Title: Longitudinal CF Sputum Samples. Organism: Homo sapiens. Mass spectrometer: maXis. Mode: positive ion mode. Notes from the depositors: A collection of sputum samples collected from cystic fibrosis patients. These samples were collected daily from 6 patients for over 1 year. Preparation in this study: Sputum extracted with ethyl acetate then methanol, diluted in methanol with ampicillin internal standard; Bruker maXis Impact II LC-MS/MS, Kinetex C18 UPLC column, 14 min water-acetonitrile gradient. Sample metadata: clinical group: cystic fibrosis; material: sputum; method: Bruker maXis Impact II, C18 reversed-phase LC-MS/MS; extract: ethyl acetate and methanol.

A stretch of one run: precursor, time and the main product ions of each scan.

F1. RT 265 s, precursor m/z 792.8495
70.0610 7
86.0915 7
216.0955 9
229.1182 5
229.1535 100
230.1553 13
245.0757 17
312.1529 8
340.1519 11
342.0897 9
360.1049 11
373.1381 6
409.1716 10
437.1744 7
443.1391 6
455.1785 25
460.1698 11
461.1717 5
559.2420 7
584.2130 6
699.2424 13
700.2498 5

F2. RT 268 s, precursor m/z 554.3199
70.0588 30
86.0901 15
120.0811 6
183.1547 5
229.1550 100
230.1592 15
339.1715 6

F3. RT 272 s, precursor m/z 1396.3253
126.0530 6
138.0527 21
168.0645 26
186.0737 18
197.0412 6
204.0849 100
205.0862 9
274.0927 82
275.0883 7
292.1029 84
293.1066 17
350.1450 5
366.1408 61
367.1422 12
407.1665 15
454.1554 9
512.1962 14
657.2339 54
658.2407 8
659.2278 6
803.2888 13
1364.2076 7

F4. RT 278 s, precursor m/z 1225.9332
126.0519 8
138.0528 11
144.0622 8
159.0902 4
167.0336 10
168.0643 6
179.0307 5
186.0754 25
204.0859 57
234.1085 20
256.0801 11
274.0927 100
275.0916 8
292.1021 52
293.1029 7
366.1433 9
430.2281 7
495.1845 23
657.2318 10
665.3749 5
715.3609 10
1016.5461 5

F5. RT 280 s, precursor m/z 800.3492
70.0589 13
86.0913 17
116.0659 9
187.1020 6
217.0822 6
229.1211 7
229.1547 100
230.1549 14
231.0981 16
245.0759 23
312.1473 8
340.1492 9
344.1465 7
358.1591 6
360.1050 20
409.1733 11
427.1771 7
455.1800 21
475.1659 17
574.2347 10
584.2150 6
699.2446 12

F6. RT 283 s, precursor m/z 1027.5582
86.0907 6
129.0979 4
234.1091 4
237.1345 7
285.1378 4
384.2047 6
603.3221 5
797.4712 4
1027.5593 100

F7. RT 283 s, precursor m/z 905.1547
86.0915 40
129.0993 21
130.0472 23
147.0740 42
159.0900 28
169.0964 15
201.0855 28
217.0820 25
234.1089 100
238.1185 25
256.1295 31
315.1799 23
351.2019 16
369.2129 21
430.2307 36
468.2451 16
527.3029 16
555.2864 18
665.3688 16
683.3836 20
701.3435 37
903.4434 18

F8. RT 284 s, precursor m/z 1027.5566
70.0600 3
86.0918 2
129.0976 2
212.1339 2
234.1071 3
237.1346 8
356.2103 3
384.2044 4
385.2040 2
397.2470 2
407.2467 2
586.2970 3
678.3873 3
679.3947 3
797.4590 2
825.4707 3
940.5299 2
1027.5564 100

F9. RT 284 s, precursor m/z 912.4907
86.0918 36
129.0989 21
130.0472 19
141.1000 17
147.0750 34
159.0902 15
169.0973 15
173.0898 33
217.0806 27
234.1092 100
238.1197 20
256.1297 18
357.1443 21
369.2146 25
430.2300 42
555.2966 20
589.2859 17
610.3615 18
683.3867 24
715.3597 24
843.4647 15
903.4387 19

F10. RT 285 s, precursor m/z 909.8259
70.0596 15
72.0757 15
86.0918 34
129.0996 16
130.0465 32
147.0734 41
159.0896 24
169.0961 14
173.0899 18
201.0855 25
217.0807 26
234.1079 100
238.1176 20
256.1289 31
298.1555 18
315.1805 21
351.2050 16
369.2144 24
430.2301 42
683.3867 14
715.3680 14
903.4410 16

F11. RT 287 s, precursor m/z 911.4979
86.0916 27
129.0981 19
130.0476 21
147.0739 49
159.0896 21
169.1316 16
201.0875 18
217.0811 31
234.1078 100
238.1189 20
256.1288 29
298.1554 16
315.1813 24
369.2140 23
430.2291 42
482.2625 18
555.2972 17
665.3684 17
683.3867 18
715.3649 28
843.4541 18
903.4460 21

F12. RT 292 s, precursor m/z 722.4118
86.0912 27
87.0947 14
129.1004 57
143.0837 22
186.1227 57
213.0829 17
227.1175 15
240.0964 17
245.1214 16
285.1906 23
299.2067 20
313.2262 16
315.1676 15
341.2137 29
342.1390 16
398.2695 27
404.2501 30
480.2220 25
526.3367 18
569.2632 17
623.2800 100
624.2869 34

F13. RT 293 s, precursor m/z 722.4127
86.0937 15
129.0987 21
186.1248 34
215.1412 18
245.1192 22
480.2243 24
526.2290 19
623.2795 100
624.2914 36
625.2803 15

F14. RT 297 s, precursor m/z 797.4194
70.0585 11
86.0929 21
116.0695 11
120.0759 10
169.1319 100
170.1372 7
197.1269 50
259.1030 9
288.1318 8
312.1928 31
313.1963 9
316.1296 28
317.1293 8
345.1573 16
373.1525 77
374.1531 12
458.2410 49
459.2388 13
486.2373 46
487.2432 15
583.2915 7
654.3514 6

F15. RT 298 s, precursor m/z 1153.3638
169.1319 12
183.1474 3
262.1048 7
279.1420 4
326.1718 9
373.1425 9
454.2369 3
458.2428 11
459.2598 5
472.2398 100
473.2440 18
474.2461 4
486.2308 19
487.2411 7
522.2971 6
583.2884 4
584.2937 4
668.3618 28
669.3596 7
682.3519 7
683.3607 3

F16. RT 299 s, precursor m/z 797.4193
70.0602 7
86.0917 20
116.0667 16
169.1314 100
170.1350 10
197.1274 59
198.1293 7
215.1384 7
259.1074 14
288.1360 7
312.1918 31
316.1292 36
317.1312 7
345.1541 10
373.1514 73
374.1544 15
458.2404 46
459.2431 13
486.2357 48
487.2366 11
583.2883 8
654.3591 5

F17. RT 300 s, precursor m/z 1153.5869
169.1326 15
183.1468 4
211.1415 5
262.1030 8
326.1705 9
373.1510 10
407.2666 3
458.2412 12
459.2401 4
472.2425 100
473.2446 25
486.2357 22
487.2386 5
522.2916 3
583.2849 5
668.3632 19
669.3638 6
682.3575 8

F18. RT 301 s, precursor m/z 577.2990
70.0599 61
84.0393 25
86.0922 100
120.0774 37
130.0464 44
147.0740 30
169.1312 52
183.1474 50
185.0553 13
197.1264 17
211.1431 20
231.1122 43
237.1337 27
245.0766 13
259.1083 88
260.1114 13
262.1051 24
288.1346 24
316.1295 53
326.1728 41
373.1519 27
384.2090 13

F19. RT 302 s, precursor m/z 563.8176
70.0598 16
86.0917 100
113.0649 15
120.0778 19
157.0981 15
173.1266 57
185.0990 40
195.1115 19
197.1276 46
198.1297 14
212.1376 15
225.1235 38
237.1338 69
254.1606 85
284.1618 17
294.1443 20
302.1699 49
312.1590 30
373.2387 25
384.2040 31
401.2275 38
449.2396 17

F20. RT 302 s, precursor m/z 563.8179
70.0598 29
72.0752 12
86.0915 100
113.0673 15
120.0778 16
173.1263 44
185.0995 33
195.1118 13
197.1266 44
212.1379 11
225.1236 28
237.1356 49
254.1608 81
259.1559 14
294.1466 11
302.1721 27
312.1545 27
356.2090 11
373.2370 24
384.2041 21
401.2303 25
557.3190 12

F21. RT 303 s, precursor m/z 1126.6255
212.1421 2
237.1341 3
356.2070 1
384.2066 1
449.2375 2
678.3904 1
685.3719 2
702.3934 1
797.4328 1
797.4834 1
825.4563 2
826.4592 1
1027.5709 2
1029.5457 1
1126.6261 100

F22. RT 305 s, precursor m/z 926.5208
86.0911 4
183.1499 5
211.1420 10
244.0936 13
324.2261 6
339.1659 4
353.1841 5
357.1796 6
360.2238 3
436.2207 5
439.2575 14
565.9593 6
567.3163 6
570.3506 20
571.3490 7
677.9807 5
680.4032 4
789.9870 8
922.0081 100
923.0093 46
924.0217 8
925.0175 4

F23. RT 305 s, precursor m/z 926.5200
86.0903 3
183.1487 4
211.1430 9
244.0929 10
312.1576 4
324.2219 7
325.2329 3
357.1790 6
437.2104 4
439.2571 13
454.2234 3
567.3116 5
570.3566 11
571.3546 4
677.9761 7
680.3975 4
789.9880 6
922.0095 100
923.0146 57
924.0285 8

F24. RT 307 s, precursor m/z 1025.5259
86.0890 5
169.1308 37
183.1479 6
197.1279 10
200.1396 5
211.1448 28
247.1276 4
316.1262 8
344.1820 100
345.1846 10
373.1494 39
374.1584 10
458.2397 33
459.2490 5
486.2365 71
487.2396 16
540.3036 18
583.2863 16
584.2847 5
654.3593 6
682.3658 7
683.3705 5

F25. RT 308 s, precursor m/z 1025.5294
70.0600 5
86.0910 8
169.1314 46
170.1343 5
183.1471 12
197.1271 9
211.1435 21
316.1295 11
344.1823 100
345.1848 19
373.1519 40
374.1533 9
407.2649 5
458.2413 40
459.2438 9
486.2356 56
487.2394 16
540.3015 27
541.3056 5
583.2875 11
654.3625 7
682.3526 12

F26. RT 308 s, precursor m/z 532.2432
86.0912 9
120.0775 16
297.1246 10
322.6799 14
346.6569 60
347.1598 27
395.1889 11
395.6847 12
396.2093 11
401.2022 27
408.6852 16
409.1825 22
409.6851 19
418.1873 22
451.7264 100
452.2294 56
452.7301 10
474.7322 17
487.2467 31
487.7460 25
523.7392 8
532.2365 13

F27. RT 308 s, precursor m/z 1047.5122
70.0598 3
169.1309 6
211.1436 5
344.1834 11
345.1837 3
373.1525 4
458.2367 4
486.2307 8
487.2095 3
683.3649 3
704.3408 3
705.3467 3
886.4745 3
932.4898 3
933.4957 3
1047.5125 100

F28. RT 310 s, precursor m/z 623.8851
84.0755 6
86.0918 7
187.1419 19
215.1319 8
307.1361 6
329.1606 6
540.0098 20
558.0139 9
622.0288 100

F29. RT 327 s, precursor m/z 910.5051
86.0918 10
169.1310 58
197.1250 5
211.1445 7
229.1548 100
230.1532 6
310.2141 5
316.1335 15
317.1318 6
345.1603 6
346.1605 5
373.1501 58
374.1548 13
425.2759 18
458.2406 51
459.2478 13
486.2371 54
487.2284 10
583.2888 15
654.3599 5
682.3491 8
683.3571 7

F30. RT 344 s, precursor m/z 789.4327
70.0590 14
86.0915 20
169.1313 23
183.1472 15
197.1272 9
211.1431 9
229.1542 100
230.1585 12
259.1071 14
288.1341 9
316.1301 30
326.1722 26
345.1535 11
373.1510 35
374.1538 11
454.2315 15
458.2398 20
486.2343 17
537.2678 21
555.2773 14
650.3524 9
668.3590 8

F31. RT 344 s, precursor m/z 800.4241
70.0597 15
86.0921 16
169.1322 22
211.1441 7
229.1544 100
230.1589 16
259.1076 12
288.1332 9
316.1317 20
326.1712 5
345.1506 9
373.1515 32
374.1591 5
454.2297 7
458.2432 17
480.2251 7
486.2360 8
537.2678 11
593.3295 6
650.3484 7
676.3433 5
704.3315 6

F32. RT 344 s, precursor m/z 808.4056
86.0914 16
229.1546 100
230.1584 14
316.1358 12
373.1521 18
451.7231 20
487.2455 67
487.7457 25
523.2377 58
523.7388 35
531.7526 24
573.2740 15
587.2674 38
587.7714 20
593.3307 16
615.7795 30
623.7937 50
624.2905 15
637.7960 30
638.2962 25
680.3269 13
808.4009 23

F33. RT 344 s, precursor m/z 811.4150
229.1551 100
373.1522 23
451.7266 15
486.2366 14
487.2469 39
487.7459 29
523.2374 61
523.7385 28
573.2686 20
587.2661 29
587.7726 20
593.3281 16
615.7767 22
623.7917 29
624.2983 16
628.7897 13
637.7885 22
638.2958 19
638.7957 13
808.4027 20
808.9122 19
811.4155 53

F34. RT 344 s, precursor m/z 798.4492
70.0597 10
86.0915 14
169.1313 24
197.1272 6
229.1547 100
230.1573 8
259.1079 7
288.1346 6
316.1311 27
326.1715 7
345.1517 6
373.1492 33
374.1556 4
454.2307 10
458.2403 18
480.2182 8
486.2334 10
537.2688 10
555.2789 6
593.3282 5
650.3599 5
676.3445 6

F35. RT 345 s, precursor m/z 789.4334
70.0598 15
86.0919 20
169.1314 24
183.1477 14
229.1543 100
230.1578 16
259.1077 18
288.1347 10
316.1296 37
326.1726 29
343.1985 9
345.1515 8
373.1522 38
374.1574 9
454.2307 18
458.2419 23
486.2339 16
537.2690 26
538.2689 8
555.2789 13
650.3524 12
668.3636 8

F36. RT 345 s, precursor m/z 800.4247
70.0599 11
86.0915 17
169.1303 11
211.1434 6
229.1547 100
230.1546 16
231.1123 11
259.1082 11
288.1349 10
316.1304 37
317.1360 6
326.1714 8
345.1595 5
373.1512 27
374.1591 10
458.2408 15
459.2502 5
480.2178 6
486.2357 14
537.2699 11
668.3655 5
676.3337 9

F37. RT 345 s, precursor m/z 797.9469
70.0613 10
86.0916 11
169.1327 13
229.1541 100
230.1596 12
231.1121 5
259.1059 17
288.1346 10
316.1308 20
326.1709 7
327.1302 7
342.2374 5
345.1610 7
373.1514 34
374.1542 10
458.2422 23
459.2403 8
480.2222 7
486.2340 20
537.2803 6
650.3434 6
755.3807 8

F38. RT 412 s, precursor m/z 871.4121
95.0425 4
123.0403 3
136.0745 4
137.0558 11
197.0748 4
253.0929 4
311.1418 4
337.1644 3
437.1938 100
438.1972 19
439.1932 6
453.1706 29
453.2492 5
454.1692 17
455.1697 7
455.2346 5
457.2249 5
459.2370 4

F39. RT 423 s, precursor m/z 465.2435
86.0914 7
104.1031 27
124.9971 9
166.0602 3
184.0719 100
258.1084 3
285.2441 7
450.3045 4

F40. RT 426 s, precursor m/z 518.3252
86.0914 20
121.0992 5
123.0382 8
124.9941 7
184.0718 100
185.0739 9
249.1125 5

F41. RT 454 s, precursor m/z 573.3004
98.9793 7
123.0381 5
137.0568 3
155.0096 13
193.0827 3
197.0752 4
251.1259 3
261.0388 4
313.2749 100
314.2804 19

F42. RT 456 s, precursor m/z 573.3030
97.0606 11
98.9811 10
99.0402 5
123.0359 6
123.0779 6
155.0090 12
156.0116 5
173.0189 5
179.0657 9
179.1041 7
184.0709 15
195.0961 6
237.1192 6
261.0312 6
313.2748 100
314.2779 16
315.2827 6

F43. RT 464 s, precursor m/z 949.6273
104.1030 31
184.0714 29
313.2727 4
459.2466 19
460.2436 4
478.3287 7
496.3403 100
497.3438 35
498.3454 4
518.3196 36
519.3240 9

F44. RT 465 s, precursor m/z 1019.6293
104.1025 41
184.0725 26
459.2503 21
460.2511 10
478.3321 8
496.3400 100
497.3458 22
498.3494 6
518.3250 24
519.3228 17
520.3353 4

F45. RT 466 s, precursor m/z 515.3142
86.0918 9
104.1032 56
105.1044 3
146.9785 17
184.0689 4
313.2748 27
314.2783 3
459.2492 100
460.2523 13
478.3313 7

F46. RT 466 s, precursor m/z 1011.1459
86.0907 7
104.1025 57
105.1079 3
184.0711 9
313.2746 5
339.2884 4
459.2478 60
460.2533 11
461.2545 4
496.3397 26
497.3424 8
510.3452 3
515.3171 8
518.3238 100
519.3242 28
520.3170 5
762.9832 6

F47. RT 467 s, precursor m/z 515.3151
86.0930 12
104.1036 40
105.1068 6
146.9781 22
267.1203 3
313.2745 33
314.2835 3
459.2489 100
460.2509 13
478.3276 3

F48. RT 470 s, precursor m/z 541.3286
86.0935 11
104.1046 13
109.0957 5
111.1140 4
121.0972 5
123.0376 5
123.1135 7
146.9802 80
184.0698 9
212.0513 7
240.0956 12
265.2535 4
266.2529 5
339.2905 100
340.2965 18
485.2668 46
486.2681 9
541.3293 5

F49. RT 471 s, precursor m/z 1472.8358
104.1022 12
186.1214 5
214.1183 11
283.1405 7
328.1637 23
396.2284 8
468.2456 5
496.2547 21
497.2516 6
544.3458 8
581.3489 11
592.3107 13
609.3347 100
610.3390 39
611.3138 6
611.3456 7
770.9345 12
771.4373 12
819.4701 13
906.5087 14
907.5200 5
1167.1947 6

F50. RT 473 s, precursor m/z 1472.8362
214.1142 10
328.1628 16
396.2289 7
404.2548 5
425.2163 4
496.2519 23
497.2483 9
564.3166 5
581.3380 9
592.3128 11
593.3029 6
609.3345 100
610.3373 34
611.3467 7
770.9339 7
771.4321 6
819.4771 7
834.9877 4
835.5038 4
906.5158 8
907.5206 5
1167.2039 4

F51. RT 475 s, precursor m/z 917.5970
104.1018 11
123.0372 8
216.0630 7
266.2840 23
267.2866 7
284.2948 13
308.3019 7
339.2926 100
340.2914 28
364.2644 8
419.2525 14
420.2619 6
420.2905 8
422.2039 6
438.3001 48
439.3033 11
440.3054 5
480.3113 24
482.2634 36
482.3741 9
677.9934 6
789.9931 15

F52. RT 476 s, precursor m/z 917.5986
97.0657 15
104.1043 35
249.1470 21
266.2882 83
339.2904 90
340.2894 15
420.2892 20
421.2044 24
438.3000 92
451.2206 17
480.3055 31
482.2657 72
482.3607 100
483.3643 22
522.3738 21
544.3413 26
677.9729 25
789.9910 52
790.9983 22

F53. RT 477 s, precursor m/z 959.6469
104.1027 29
184.0721 32
339.2949 3
480.3479 8
485.2634 7
504.3490 7
505.3540 5
522.3559 100
523.3597 29
524.3580 6
544.3410 9

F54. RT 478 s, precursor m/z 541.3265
86.0937 5
104.1029 38
105.1033 3
123.0390 4
137.0535 4
146.9800 13
181.0849 4
295.1197 3
339.2881 18
340.2945 3
367.1860 3
485.2672 100
486.2671 21

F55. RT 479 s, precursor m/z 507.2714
85.0994 6
86.0902 11
104.1022 12
176.9901 34
184.0720 100
185.0746 7
195.0014 60
239.2338 4
269.0424 13
313.2747 70
314.2809 27
415.2229 18
433.2303 10
490.2586 5
505.3146 5
507.2691 48

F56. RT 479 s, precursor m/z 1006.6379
104.1032 14
184.0723 36
235.1276 4
313.2734 9
339.2852 4
427.2245 3
480.3493 3
485.2569 4
518.3217 3
522.3582 100
523.2375 9
523.3645 26
524.3652 5
529.2498 10
545.3453 4
585.1954 7
586.1902 4
823.4255 7

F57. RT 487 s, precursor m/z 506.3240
86.0911 22
95.0812 4
97.0594 4
104.1027 85
123.1144 6
124.9954 12
184.0717 100
251.1277 3
265.1047 4
365.3051 8
366.3082 4
492.3486 4

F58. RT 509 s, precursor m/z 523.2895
86.0919 7
104.1027 31
124.9962 6
184.0717 100
185.0740 4
341.3058 20
342.3103 3
506.3618 4

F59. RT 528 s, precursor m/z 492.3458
98.9786 8
109.0994 6
121.0964 9
123.0398 7
137.0545 6
155.0058 13
209.0772 10
320.3308 100
321.3381 33
322.3400 5
338.3431 29
418.3099 8
419.3083 7
474.3366 7
492.3419 11

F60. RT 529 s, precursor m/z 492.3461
81.0663 4
83.0797 3
84.0740 3
95.0847 7
97.0617 5
98.9803 10
123.0393 8
123.0772 13
141.0888 3
155.0092 9
177.0851 7
235.1270 4
249.1107 4
279.1563 4
320.3322 100
321.3362 34
338.3433 25
339.3443 6
418.3082 4
474.3388 5
492.3467 7
